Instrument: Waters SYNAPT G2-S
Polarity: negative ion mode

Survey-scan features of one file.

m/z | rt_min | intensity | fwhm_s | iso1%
303.072 | 3.04 | 1.2e6 | 19 | 18
275.022 | 3.08 | 2.4e6 | 15 | 15
188.986 | 3.11 | 2.1e7 | 44 | 7
109.029 | 3.11 | 1.4e6 | 44 | 6
206.979 | 3.23 | 1.1e6 | 17 | 8
259.026 | 3.23 | 7.8e5 | 24 | 14
458.178 | 3.33 | 5.6e5 | 8 | 28
299.125 | 3.36 | 8.4e5 | 10 | 15
246.991 | 3.43 | 2.9e7 | 27 | 10
167.035 | 3.43 | 3.5e6 | 15 | 8
216.981 | 3.43 | 1.9e6 | 6 | -
152.011 | 3.43 | 9.8e5 | 17 | -
383.079 | 3.46 | 3.7e6 | 17 | 23
217.017 | 3.54 | 1.6e7 | 17 | 11
380.153 | 3.57 | 1.2e6 | 9 | -
478.028 | 3.57 | 1.0e6 | 27 | 22
380.061 | 3.61 | 3.4e6 | 27 | 22
323.073 | 3.61 | 1.9e6 | 10 | -
324.071 | 3.64 | 3.4e6 | 8 | 16
213.021 | 3.64 | 1.0e6 | 10 | 11
186.076 | 3.64 | 5.7e5 | 10 | -
188.092 | 3.68 | 4.1e6 | 8 | -
274.092 | 3.68 | 3.2e6 | 8 | -
176.002 | 3.68 | 3.0e6 | 12 | -
156.066 | 3.68 | 1.1e6 | 8 | 9
189.100 | 3.68 | 8.3e5 | 15 | -
116.035 | 3.68 | 8.0e5 | 8 | -
158.082 | 3.71 | 2.7e6 | 8 | 8
181.050 | 3.71 | 1.2e6 | 12 | 10
227.996 | 3.71 | 1.1e6 | 12 | -
151.040 | 3.74 | 5.3e6 | 10 | 9
350.943 | 3.74 | 9.9e5 | 19 | -
231.123 | 3.74 | 7.6e5 | 8 | -
230.996 | 3.78 | 1.1e8 | 13 | 10
484.981 | 3.78 | 1.8e6 | 13 | 23
500.965 | 3.78 | 1.1e6 | 13 | -
284.026 | 3.78 | 5.9e5 | 15 | -
337.105 | 3.81 | 1.1e6 | 13 | -
238.074 | 3.85 | 1.4e6 | 19 | -
308.079 | 3.89 | 3.0e6 | 17 | 17
160.039 | 3.92 | 3.3e6 | 15 | 9
204.028 | 3.96 | 5.6e6 | 17 | 12
324.070 | 3.96 | 1.3e6 | 11 | 17
270.005 | 3.96 | 9.6e5 | 29 | -
343.100 | 3.99 | 7.6e6 | 8 | 18
409.073 | 3.99 | 1.4e6 | 10 | -
158.081 | 4.03 | 9.0e6 | 10 | 8
224.055 | 4.03 | 1.7e6 | 6 | -
247.026 | 4.06 | 9.0e7 | 19 | 10
167.070 | 4.06 | 1.7e6 | 19 | 9
152.046 | 4.06 | 1.7e6 | 17 | 10
517.037 | 4.06 | 1.0e6 | 15 | -
501.007 | 4.09 | 1.5e6 | 15 | 23
423.056 | 4.16 | 1.4e6 | 21 | 16
187.006 | 4.16 | 7.8e5 | 34 | -
443.004 | 4.24 | 6.9e5 | 21 | -
172.990 | 4.27 | 1.0e8 | 49 | 7
235.071 | 4.27 | 9.2e5 | 11 | -
181.050 | 4.31 | 2.2e6 | 21 | 9
544.999 | 4.31 | 8.0e5 | 19 | -
514.989 | 4.31 | 5.8e5 | 16 | -
345.037 | 4.34 | 1.3e6 | 23 | -
380.087 | 4.34 | 1.0e6 | 8 | -
365.016 | 4.34 | 7.9e5 | 12 | -
456.984 | 4.34 | 6.3e5 | 19 | 18
307.084 | 4.34 | 6.0e5 | 10 | -
276.052 | 4.38 | 1.9e6 | 12 | 15
329.028 | 4.38 | 1.6e6 | 15 | -
407.094 | 4.38 | 8.5e5 | 10 | -
380.954 | 4.44 | 6.1e5 | 23 | -
261.006 | 4.48 | 5.1e7 | 21 | 10
158.082 | 4.48 | 2.5e6 | 8 | -
321.062 | 4.48 | 1.0e6 | 40 | -
144.045 | 4.48 | 7.1e5 | 13 | 14
425.051 | 4.51 | 1.4e6 | 17 | 23
245.012 | 4.54 | 2.1e7 | 19 | 9
269.065 | 4.54 | 1.1e7 | 9 | 14
175.060 | 4.54 | 3.7e6 | 9 | -
165.055 | 4.54 | 2.2e6 | 19 | 10
337.146 | 4.54 | 9.6e5 | 11 | -
493.146 | 4.54 | 6.8e5 | 11 | -
243.032 | 4.59 | 1.8e7 | 15 | 14
279.099 | 4.59 | 5.5e6 | 11 | -
409.078 | 4.59 | 5.0e6 | 13 | 19
335.132 | 4.59 | 3.4e6 | 11 | -
242.047 | 4.62 | 8.4e6 | 15 | -
275.021 | 4.62 | 3.0e6 | 13 | -
246.011 | 4.62 | 1.7e6 | 17 | -
182.046 | 4.62 | 1.1e6 | 9 | -
195.065 | 4.62 | 7.8e5 | 15 | -
245.047 | 4.66 | 1.1e7 | 10 | -
246.045 | 4.66 | 3.1e6 | 12 | -
307.090 | 4.66 | 2.6e6 | 8 | -
423.089 | 4.66 | 2.0e6 | 8 | -
324.070 | 4.66 | 1.2e6 | 8 | -
331.094 | 4.69 | 3.2e7 | 16 | 15
308.075 | 4.69 | 2.0e7 | 8 | -
221.010 | 4.69 | 7.6e5 | 21 | -
173.100 | 4.69 | 5.8e5 | 15 | -
388.031 | 4.73 | 2.4e6 | 8 | 18
293.014 | 4.73 | 1.6e6 | 12 | 14
676.151 | 4.73 | 7.5e5 | 10 | -
178.050 | 4.76 | 6.1e6 | 8 | 9
229.051 | 4.76 | 1.5e6 | 17 | -
188.092 | 4.76 | 1.3e6 | 10 | -
624.130 | 4.76 | 7.6e5 | 10 | -
134.060 | 4.76 | 6.7e5 | 6 | -
331.949 | 4.76 | 6.1e5 | 58 | 16
247.026 | 4.79 | 2.9e7 | 23 | 10
357.116 | 4.79 | 3.8e6 | 6 | 17
167.070 | 4.79 | 1.7e6 | 19 | 9
323.079 | 4.79 | 1.5e6 | 12 | -
439.068 | 4.79 | 1.4e6 | 19 | -
272.057 | 4.79 | 1.1e6 | 15 | -
399.094 | 4.79 | 7.6e5 | 10 | -
598.021 | 4.79 | 6.2e5 | 17 | 32
437.072 | 4.83 | 2.0e6 | 10 | -
260.148 | 4.83 | 1.1e6 | 9 | -
421.042 | 4.83 | 9.7e5 | 13 | -
566.082 | 4.83 | 7.9e5 | 17 | -
403.034 | 4.86 | 9.1e5 | 9 | -
268.048 | 4.86 | 7.1e5 | 11 | -
340.103 | 4.86 | 6.1e5 | 9 | -
328.050 | 4.89 | 3.3e6 | 7 | -
248.093 | 4.89 | 1.2e6 | 7 | -
211.984 | 4.94 | 1.9e7 | 25 | -
178.050 | 4.94 | 9.4e6 | 7 | -
212.123 | 4.94 | 8.1e6 | 38 | -
446.990 | 4.94 | 7.2e6 | 34 | 21
435.057 | 4.94 | 5.7e6 | 7 | -
134.060 | 4.94 | 3.0e6 | 7 | -
462.964 | 4.94 | 1.7e6 | 34 | 21
132.044 | 4.94 | 1.6e6 | 34 | 9
315.016 | 4.94 | 7.9e5 | 15 | -
212.001 | 4.97 | 3.7e8 | 15 | 9
252.086 | 4.97 | 7.4e5 | 10 | -
388.052 | 5.01 | 3.1e7 | 8 | 13
261.040 | 5.01 | 7.9e6 | 12 | 13
308.096 | 5.01 | 5.9e6 | 8 | -
259.025 | 5.01 | 4.9e6 | 16 | 11
691.934 | 5.01 | 2.8e6 | 25 | 37
254.979 | 5.01 | 1.4e6 | 27 | 8
675.962 | 5.01 | 9.8e5 | 25 | 28
159.065 | 5.01 | 9.8e5 | 6 | -
468.009 | 5.01 | 8.0e5 | 8 | -
681.979 | 5.01 | 5.9e5 | 32 | 31
629.112 | 5.04 | 6.0e6 | 16 | 31
451.051 | 5.04 | 2.4e6 | 6 | -
357.116 | 5.04 | 2.4e6 | 12 | -
621.094 | 5.04 | 2.1e6 | 6 | -
437.072 | 5.04 | 1.9e6 | 6 | -
448.988 | 5.04 | 1.0e6 | 27 | -
242.994 | 5.04 | 1.0e6 | 19 | -
425.053 | 5.07 | 2.0e6 | 16 | 24
278.105 | 5.07 | 1.7e6 | 12 | 19
233.084 | 5.07 | 8.2e5 | 16 | -
429.047 | 5.11 | 3.0e6 | 48 | 20
576.894 | 5.11 | 8.0e5 | 36 | -
418.047 | 5.14 | 9.5e5 | 14 | -
246.050 | 5.18 | 7.8e5 | 10 | -
289.000 | 5.18 | 5.8e5 | 23 | -
311.043 | 5.21 | 2.0e6 | 33 | -
455.092 | 5.21 | 1.6e6 | 11 | -
510.011 | 5.21 | 1.6e6 | 15 | 23
668.100 | 5.21 | 1.4e6 | 9 | -
195.065 | 5.21 | 1.2e6 | 17 | 11
615.124 | 5.21 | 5.7e5 | 25 | -
275.021 | 5.24 | 5.5e7 | 17 | 11
428.084 | 5.24 | 2.9e6 | 11 | -
222.025 | 5.24 | 1.2e6 | 7 | -
193.049 | 5.24 | 1.2e6 | 17 | -
135.044 | 5.24 | 9.7e5 | 17 | 11
261.040 | 5.29 | 1.9e7 | 13 | 9
293.014 | 5.29 | 9.5e6 | 15 | 13
273.005 | 5.29 | 6.9e6 | 17 | 12
215.000 | 5.29 | 6.2e6 | 17 | 9
230.024 | 5.29 | 5.7e6 | 15 | -
362.068 | 5.29 | 3.1e6 | 17 | 20
229.016 | 5.29 | 2.7e6 | 17 | -
762.162 | 5.32 | 2.4e6 | 11 | 39
557.150 | 5.32 | 9.3e5 | 13 | -
549.157 | 5.36 | 3.1e7 | 8 | 27
647.123 | 5.36 | 2.3e6 | 11 | -
170.082 | 5.36 | 2.1e6 | 6 | -
292.084 | 5.36 | 2.0e6 | 13 | -
493.131 | 5.36 | 1.2e6 | 8 | -
479.999 | 5.36 | 6.4e5 | 10 | -
350.123 | 5.39 | 7.1e5 | 16 | -
245.011 | 5.42 | 3.3e7 | 17 | 10
149.060 | 5.42 | 1.1e6 | 19 | -
165.055 | 5.42 | 1.1e6 | 14 | -
279.001 | 5.42 | 1.0e6 | 21 | -
269.113 | 5.42 | 7.9e5 | 8 | -
167.070 | 5.42 | 7.0e5 | 12 | -
263.001 | 5.42 | 6.5e5 | 14 | -
192.066 | 5.46 | 2.5e7 | 10 | 13
247.025 | 5.46 | 2.0e7 | 14 | 11
305.068 | 5.46 | 1.9e6 | 12 | 24
262.010 | 5.46 | 1.4e6 | 19 | -
439.060 | 5.46 | 1.1e6 | 12 | -
303.052 | 5.46 | 7.8e5 | 18 | -
375.127 | 5.49 | 4.8e6 | 10 | -
523.119 | 5.49 | 2.2e6 | 6 | -
255.087 | 5.49 | 1.8e6 | 6 | -
443.164 | 5.53 | 3.4e7 | 8 | -
319.137 | 5.53 | 1.8e7 | 6 | -
331.095 | 5.53 | 7.7e6 | 17 | 17
541.130 | 5.53 | 7.1e6 | 8 | -
294.100 | 5.53 | 5.3e6 | 11 | -
345.111 | 5.53 | 5.0e6 | 15 | 19
281.113 | 5.53 | 4.6e6 | 12 | -
656.170 | 5.53 | 4.1e6 | 8 | -
455.068 | 5.53 | 2.1e6 | 13 | 24
174.022 | 5.53 | 1.6e6 | 8 | -
253.016 | 5.53 | 1.5e6 | 15 | -
563.116 | 5.53 | 9.3e5 | 13 | -
365.069 | 5.53 | 7.5e5 | 15 | -
334.097 | 5.53 | 6.1e5 | 15 | -
457.143 | 5.56 | 1.1e7 | 7 | 24
273.089 | 5.56 | 3.0e6 | 9 | -
249.007 | 5.56 | 2.7e6 | 9 | -
291.089 | 5.56 | 2.4e6 | 15 | -
401.153 | 5.56 | 1.7e6 | 13 | -
222.079 | 5.59 | 6.0e6 | 13 | 11
157.086 | 5.59 | 1.9e6 | 7 | -
555.110 | 5.59 | 1.8e6 | 13 | -
235.100 | 5.59 | 1.0e6 | 17 | -
215.092 | 5.59 | 9.2e5 | 11 | -
355.049 | 5.59 | 6.6e5 | 19 | -
293.100 | 5.59 | 6.6e5 | 15 | -
347.076 | 5.59 | 5.6e5 | 13 | -
172.098 | 5.64 | 4.4e6 | 7 | -
130.087 | 5.64 | 8.5e5 | 7 | -
349.093 | 5.67 | 6.3e6 | 11 | -
391.109 | 5.67 | 6.8e5 | 13 | -
321.154 | 5.71 | 3.7e6 | 13 | -
236.059 | 5.71 | 2.1e6 | 17 | -
170.082 | 5.71 | 2.1e6 | 10 | -
352.098 | 5.71 | 6.5e5 | 17 | -
423.141 | 5.74 | 5.2e6 | 6 | -
335.123 | 5.74 | 2.5e6 | 14 | 33
420.091 | 5.74 | 1.3e6 | 10 | -
240.123 | 5.74 | 9.2e5 | 8 | -
521.111 | 5.74 | 8.7e5 | 8 | -
363.163 | 5.74 | 8.7e5 | 10 | 26
258.134 | 5.74 | 6.8e5 | 8 | -
257.048 | 5.74 | 6.4e5 | 10 | -
301.140 | 5.77 | 6.7e6 | 8 | 14
681.163 | 5.77 | 1.4e6 | 8 | -
299.077 | 5.77 | 1.4e6 | 10 | -
638.162 | 5.77 | 7.0e5 | 10 | -
399.106 | 5.77 | 6.7e5 | 10 | -
315.998 | 5.77 | 6.5e5 | 42 | -
404.191 | 5.81 | 5.6e7 | 6 | 19
549.159 | 5.81 | 3.1e7 | 6 | 28
685.266 | 5.81 | 6.1e6 | 10 | 35
313.122 | 5.81 | 4.5e6 | 6 | -
535.179 | 5.81 | 3.1e6 | 8 | 31
502.159 | 5.81 | 2.4e6 | 6 | -
571.138 | 5.81 | 1.9e6 | 10 | -
250.131 | 5.81 | 1.4e6 | 6 | -
309.010 | 5.81 | 1.4e6 | 12 | 13
193.036 | 5.81 | 1.1e6 | 10 | -
517.130 | 5.81 | 9.5e5 | 12 | -
783.231 | 5.81 | 9.4e5 | 12 | -
477.136 | 5.81 | 6.7e5 | 8 | 27
587.111 | 5.81 | 5.6e5 | 14 | -
447.154 | 5.84 | 3.1e6 | 6 | 24
233.012 | 5.84 | 1.0e6 | 15 | 10
545.118 | 5.84 | 8.5e5 | 8 | -
293.107 | 5.84 | 8.3e5 | 13 | -
264.087 | 5.84 | 6.5e5 | 10 | -
307.085 | 5.84 | 6.3e5 | 26 | -
348.086 | 5.88 | 4.5e7 | 8 | 27
593.084 | 5.88 | 1.4e7 | 8 | -
551.148 | 5.88 | 9.2e6 | 6 | 25
172.098 | 5.88 | 2.9e6 | 10 | -
708.123 | 5.88 | 2.8e6 | 8 | -
595.078 | 5.88 | 2.5e6 | 6 | -
495.117 | 5.88 | 1.8e6 | 6 | -
370.068 | 5.88 | 1.4e6 | 8 | 22
182.082 | 5.88 | 9.6e5 | 8 | -
130.087 | 5.88 | 6.6e5 | 10 | -
653.197 | 5.88 | 6.4e5 | 13 | -
159.066 | 5.88 | 5.8e5 | 14 | -
439.069 | 5.91 | 3.7e6 | 13 | -
209.085 | 5.91 | 1.4e6 | 19 | 15
339.005 | 5.91 | 9.2e5 | 15 | -
170.082 | 5.94 | 1.2e7 | 9 | -
347.134 | 5.94 | 4.1e6 | 9 | -
214.108 | 5.94 | 4.1e6 | 9 | -
204.005 | 5.94 | 1.6e6 | 25 | -
317.123 | 5.99 | 4.8e6 | 9 | 18
502.158 | 5.99 | 4.0e6 | 7 | -
326.015 | 5.99 | 3.6e6 | 11 | 19
189.076 | 5.99 | 2.7e6 | 9 | -
311.060 | 5.99 | 1.9e6 | 11 | -
228.123 | 5.99 | 1.6e6 | 11 | -
504.118 | 5.99 | 8.0e5 | 13 | -
269.012 | 5.99 | 7.6e5 | 11 | -
276.090 | 5.99 | 6.6e5 | 13 | -
531.113 | 5.99 | 6.6e5 | 19 | -
404.191 | 6.02 | 5.3e7 | 7 | 20
217.108 | 6.02 | 4.0e6 | 11 | 12
383.078 | 6.02 | 2.3e6 | 9 | -
319.137 | 6.02 | 2.1e6 | 11 | -
361.113 | 6.02 | 1.8e6 | 11 | -
517.133 | 6.02 | 1.3e6 | 11 | -
524.139 | 6.02 | 1.2e6 | 21 | -
123.045 | 6.02 | 1.1e6 | 25 | -
204.999 | 6.02 | 1.1e6 | 25 | -
357.116 | 6.02 | 6.9e5 | 15 | -
556.082 | 6.02 | 6.1e5 | 15 | -
283.082 | 6.06 | 4.7e7 | 8 | 14
203.002 | 6.06 | 2.0e7 | 27 | -
184.098 | 6.06 | 3.5e6 | 8 | -
355.049 | 6.06 | 3.0e6 | 17 | 19
435.139 | 6.06 | 2.7e6 | 6 | -
175.025 | 6.06 | 1.8e6 | 8 | -
113.024 | 6.06 | 1.4e6 | 8 | -
589.152 | 6.06 | 1.3e6 | 6 | -
321.154 | 6.06 | 1.0e6 | 12 | -
325.094 | 6.06 | 1.0e6 | 17 | -
213.077 | 6.06 | 5.9e5 | 10 | -
293.063 | 6.09 | 1.9e7 | 8 | 13
393.120 | 6.09 | 1.6e6 | 12 | -
367.049 | 6.09 | 6.7e5 | 19 | -
443.181 | 6.09 | 6.6e5 | 21 | -
235.100 | 6.12 | 1.3e6 | 14 | 14
205.108 | 6.12 | 8.6e5 | 8 | -
215.092 | 6.16 | 3.0e6 | 8 | -
437.089 | 6.16 | 1.6e6 | 12 | 28
373.127 | 6.16 | 1.4e6 | 8 | -
440.075 | 6.16 | 1.1e6 | 30 | -
240.123 | 6.16 | 1.0e6 | 19 | -
523.143 | 6.16 | 7.2e5 | 12 | -
390.065 | 6.16 | 7.2e5 | 19 | -
225.076 | 6.16 | 7.0e5 | 8 | -
399.042 | 6.16 | 6.4e5 | 6 | -
451.075 | 6.16 | 5.6e5 | 10 | -
397.092 | 6.16 | 5.5e5 | 6 | -
453.085 | 6.19 | 7.1e7 | 10 | 22
416.191 | 6.19 | 4.4e6 | 19 | -
423.090 | 6.19 | 2.1e6 | 8 | -
475.067 | 6.19 | 1.8e6 | 10 | -
253.074 | 6.19 | 9.7e5 | 15 | -
308.116 | 6.19 | 8.1e5 | 13 | -
493.139 | 6.19 | 7.7e5 | 14 | -
469.083 | 6.19 | 7.4e5 | 10 | -
420.075 | 6.22 | 3.4e6 | 8 | -
378.176 | 6.22 | 2.1e6 | 6 | -
509.235 | 6.22 | 1.7e6 | 8 | -
590.280 | 6.22 | 1.4e6 | 17 | 34
285.007 | 6.22 | 8.1e5 | 10 | -
237.081 | 6.22 | 7.8e5 | 19 | -
172.098 | 6.26 | 8.3e7 | 9 | 9
418.207 | 6.26 | 1.5e7 | 9 | 22
171.103 | 6.26 | 1.4e7 | 9 | -
363.130 | 6.26 | 7.3e6 | 11 | 19
347.185 | 6.26 | 6.4e6 | 7 | -
333.153 | 6.26 | 2.5e6 | 9 | -
349.149 | 6.26 | 2.2e6 | 9 | -
367.187 | 6.26 | 2.0e6 | 9 | -
128.108 | 6.26 | 1.4e6 | 9 | -
223.065 | 6.26 | 1.2e6 | 15 | -
153.092 | 6.26 | 1.2e6 | 9 | -
187.097 | 6.26 | 1.1e6 | 7 | -
292.120 | 6.26 | 7.2e5 | 9 | -
347.135 | 6.29 | 8.5e6 | 13 | 18
242.139 | 6.29 | 7.0e6 | 9 | -
399.124 | 6.29 | 1.5e6 | 11 | -
343.137 | 6.29 | 8.1e5 | 36 | -
535.174 | 6.29 | 6.6e5 | 19 | -
165.056 | 6.34 | 2.3e6 | 15 | 10
489.140 | 6.34 | 1.6e6 | 7 | -
248.006 | 6.34 | 1.5e6 | 13 | -
665.170 | 6.34 | 1.5e6 | 9 | -
107.050 | 6.34 | 1.4e6 | 19 | 8
299.059 | 6.34 | 1.4e6 | 9 | -
293.015 | 6.34 | 1.1e6 | 15 | -
328.085 | 6.34 | 1.0e6 | 9 | -
374.181 | 6.34 | 8.0e5 | 15 | -
429.207 | 6.34 | 7.7e5 | 25 | -
187.007 | 6.37 | 4.9e7 | 19 | 8
245.012 | 6.37 | 8.2e6 | 15 | 11
228.124 | 6.37 | 3.6e6 | 9 | -
417.048 | 6.37 | 1.5e6 | 9 | -
359.129 | 6.37 | 1.0e6 | 38 | -
635.194 | 6.41 | 3.0e7 | 6 | 33
217.107 | 6.41 | 1.6e7 | 8 | 11
523.215 | 6.41 | 5.8e6 | 8 | 30
823.203 | 6.41 | 4.6e6 | 6 | -
204.066 | 6.41 | 3.1e6 | 6 | -
577.296 | 6.41 | 2.9e6 | 6 | -
219.121 | 6.41 | 9.9e5 | 11 | -
734.163 | 6.41 | 9.7e5 | 6 | -
256.117 | 6.41 | 6.3e5 | 17 | -
503.139 | 6.44 | 1.8e7 | 10 | 23
217.017 | 6.44 | 5.4e6 | 14 | 11
327.106 | 6.44 | 2.4e6 | 14 | -
